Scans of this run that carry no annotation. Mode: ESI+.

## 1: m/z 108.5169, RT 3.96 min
strong (>30%): 87.003 96.009
medium (5-30%): 97.992

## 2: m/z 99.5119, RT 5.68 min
strong (>30%): 97.009
medium (5-30%): 88.000 88.022 97.028 98.007

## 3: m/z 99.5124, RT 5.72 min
strong (>30%): 97.010
medium (5-30%): 87.990 88.005 88.024 97.026 98.007

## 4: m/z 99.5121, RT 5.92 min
strong (>30%): 97.009
medium (5-30%): 87.005 87.998 89.001 97.035 98.005

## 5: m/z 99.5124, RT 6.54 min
strong (>30%): 97.010
medium (5-30%): 88.008 89.003 96.011 98.005

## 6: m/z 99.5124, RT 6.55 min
strong (>30%): 88.004 97.010
medium (5-30%): 98.009

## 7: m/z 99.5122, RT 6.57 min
strong (>30%): 97.009
medium (5-30%): 78.998 88.002 88.024

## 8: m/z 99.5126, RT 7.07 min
strong (>30%): 97.010
medium (5-30%): 74.936 87.983 88.002 88.999 98.004
weak (<5%): 83.019

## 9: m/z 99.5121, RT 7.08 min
strong (>30%): 97.008
medium (5-30%): 74.939 88.004
weak (<5%): 88.896 97.881

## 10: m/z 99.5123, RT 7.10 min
strong (>30%): 88.004 97.010
medium (5-30%): 89.003 93.005 98.008

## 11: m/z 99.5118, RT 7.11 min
strong (>30%): 97.009
medium (5-30%): 88.004 89.006 92.949 97.030 98.008

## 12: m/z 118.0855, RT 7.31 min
strong (>30%): 118.084
medium (5-30%): 76.931 77.934 106.011 112.946 113.018
weak (<5%): 94.934 95.944

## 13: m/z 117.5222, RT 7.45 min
strong (>30%): 76.933 103.053 104.942 107.020

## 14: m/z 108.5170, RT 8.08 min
strong (>30%): 74.994 92.049 94.041 106.015

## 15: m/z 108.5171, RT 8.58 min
strong (>30%): 97.010 106.014

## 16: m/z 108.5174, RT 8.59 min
strong (>30%): 89.507

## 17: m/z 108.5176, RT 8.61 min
strong (>30%): 87.008

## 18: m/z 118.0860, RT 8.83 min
strong (>30%): 94.944 118.083
medium (5-30%): 108.520
weak (<5%): 104.488

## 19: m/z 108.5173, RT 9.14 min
strong (>30%): 78.000

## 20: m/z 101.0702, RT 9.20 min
strong (>30%): 101.070
medium (5-30%): 100.087 100.507 101.108

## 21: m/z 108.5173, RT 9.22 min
strong (>30%): 84.991

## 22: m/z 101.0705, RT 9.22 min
strong (>30%): 101.069
medium (5-30%): 100.072 100.963 101.109

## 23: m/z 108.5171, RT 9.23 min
strong (>30%): 107.956 108.055 108.079

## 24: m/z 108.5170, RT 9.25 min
strong (>30%): 81.021 93.046

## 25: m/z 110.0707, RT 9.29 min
strong (>30%): 110.071
medium (5-30%): 97.009

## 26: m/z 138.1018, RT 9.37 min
strong (>30%): 138.101
medium (5-30%): 80.945 83.056 96.057 97.039 121.060 122.085
weak (<5%): 97.077

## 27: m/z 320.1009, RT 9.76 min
strong (>30%): 252.114
medium (5-30%): 134.093 176.146 184.034 211.101 219.085 223.105 229.108 253.109 253.164 254.090 254.115 271.873 318.195

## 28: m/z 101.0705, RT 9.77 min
strong (>30%): 101.071
medium (5-30%): 101.109

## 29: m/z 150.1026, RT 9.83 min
strong (>30%): 150.099
medium (5-30%): 80.947 109.076 110.069 111.059 111.094 133.071 135.065
weak (<5%): 134.070

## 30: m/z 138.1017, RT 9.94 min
strong (>30%): 138.100
medium (5-30%): 80.048 96.057 120.079
weak (<5%): 95.061 110.082 123.064

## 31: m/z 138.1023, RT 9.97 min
strong (>30%): 138.100
medium (5-30%): 79.020 96.069 98.098 109.079 123.068
weak (<5%): 80.945 98.058 98.073 105.045 108.066 110.078

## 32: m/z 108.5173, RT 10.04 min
strong (>30%): 87.003 96.009 97.010 106.016
medium (5-30%): 75.002 86.006 88.005 98.011 100.012 105.001 105.014 107.013
weak (<5%): 77.999 79.001 79.935 84.945 87.088 89.011 91.940 91.965 95.011 99.018 99.946 101.007 104.870

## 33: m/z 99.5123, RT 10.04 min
strong (>30%): 88.005 97.010
medium (5-30%): 87.005 89.001 96.008 98.008
weak (<5%): 88.101 90.949 92.947

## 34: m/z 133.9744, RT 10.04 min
strong (>30%): 115.963 133.975
medium (5-30%): 74.937 90.945 92.945 93.937 93.953 99.010 100.006 101.012 102.946 105.061 110.003 110.019 112.955 116.978 117.957 118.971 119.924 123.964
weak (<5%): 104.936

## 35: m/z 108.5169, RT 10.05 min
strong (>30%): 87.004 96.009
medium (5-30%): 88.002 95.011 97.009 105.013 106.014
weak (<5%): 77.998 86.005 94.010 97.028 98.010 99.946 104.017

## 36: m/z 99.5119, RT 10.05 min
strong (>30%): 88.003 96.010 97.009
medium (5-30%): 78.999 87.004 88.062 89.003 98.009
weak (<5%): 76.932 88.023 90.947 92.944 93.001

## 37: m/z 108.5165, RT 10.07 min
strong (>30%): 87.003 96.008
medium (5-30%): 77.997 86.005 95.011 105.012
weak (<5%): 88.006 97.009 97.026 99.947 106.016 106.031

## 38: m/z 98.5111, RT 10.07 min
strong (>30%): 87.003 96.008 97.008
medium (5-30%): 88.002 89.001 90.946 95.010
weak (<5%): 78.000 82.993 87.080 89.962 92.945

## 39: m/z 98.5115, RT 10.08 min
strong (>30%): 87.004 96.009
medium (5-30%): 88.003 97.010
weak (<5%): 77.999 86.005 88.022 95.013

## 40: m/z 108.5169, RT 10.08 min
strong (>30%): 87.004 96.009
medium (5-30%): 86.004 95.011 105.014
weak (<5%): 78.000 97.009 98.013 104.015

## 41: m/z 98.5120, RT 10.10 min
strong (>30%): 87.004 96.010
medium (5-30%): 95.012 97.009
weak (<5%): 78.000 86.007 87.053 90.947

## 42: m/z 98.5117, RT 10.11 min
strong (>30%): 87.004 96.009
medium (5-30%): 88.004 90.947 97.009
weak (<5%): 77.998 86.005 95.012

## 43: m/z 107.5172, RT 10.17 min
strong (>30%): 86.006 87.005 95.012 96.010
medium (5-30%): 89.962 97.953 104.019 105.014

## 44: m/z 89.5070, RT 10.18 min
strong (>30%): 87.004
medium (5-30%): 77.999
weak (<5%): 82.998

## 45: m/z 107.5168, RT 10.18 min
strong (>30%): 86.006 87.004 95.011 96.009
medium (5-30%): 77.004 88.932 97.028 97.952 98.014 99.937 105.014 106.012
weak (<5%): 88.950 96.068 99.002 104.059 105.937

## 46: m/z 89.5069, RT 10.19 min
strong (>30%): 87.004
medium (5-30%): 77.999
weak (<5%): 86.006

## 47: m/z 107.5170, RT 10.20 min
strong (>30%): 86.007 87.003 95.011 96.010
medium (5-30%): 77.004 85.987 86.032 88.942 89.923 94.010 98.010 103.977 105.012
weak (<5%): 96.075 99.948 104.003

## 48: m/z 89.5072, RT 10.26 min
strong (>30%): 87.004
weak (<5%): 77.998 86.005

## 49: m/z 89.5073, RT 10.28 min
strong (>30%): 87.004
weak (<5%): 78.001 86.007

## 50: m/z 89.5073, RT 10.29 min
strong (>30%): 87.004
weak (<5%): 77.998 86.007

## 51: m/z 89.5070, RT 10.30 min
strong (>30%): 87.004
weak (<5%): 77.999 86.006

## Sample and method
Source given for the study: Escherichia coli
MS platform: maXis 4G
Study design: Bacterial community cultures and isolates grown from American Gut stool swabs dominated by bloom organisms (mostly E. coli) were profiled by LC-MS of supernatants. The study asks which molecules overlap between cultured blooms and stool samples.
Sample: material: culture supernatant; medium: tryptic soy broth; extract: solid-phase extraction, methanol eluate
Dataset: AMG Bloom Attack
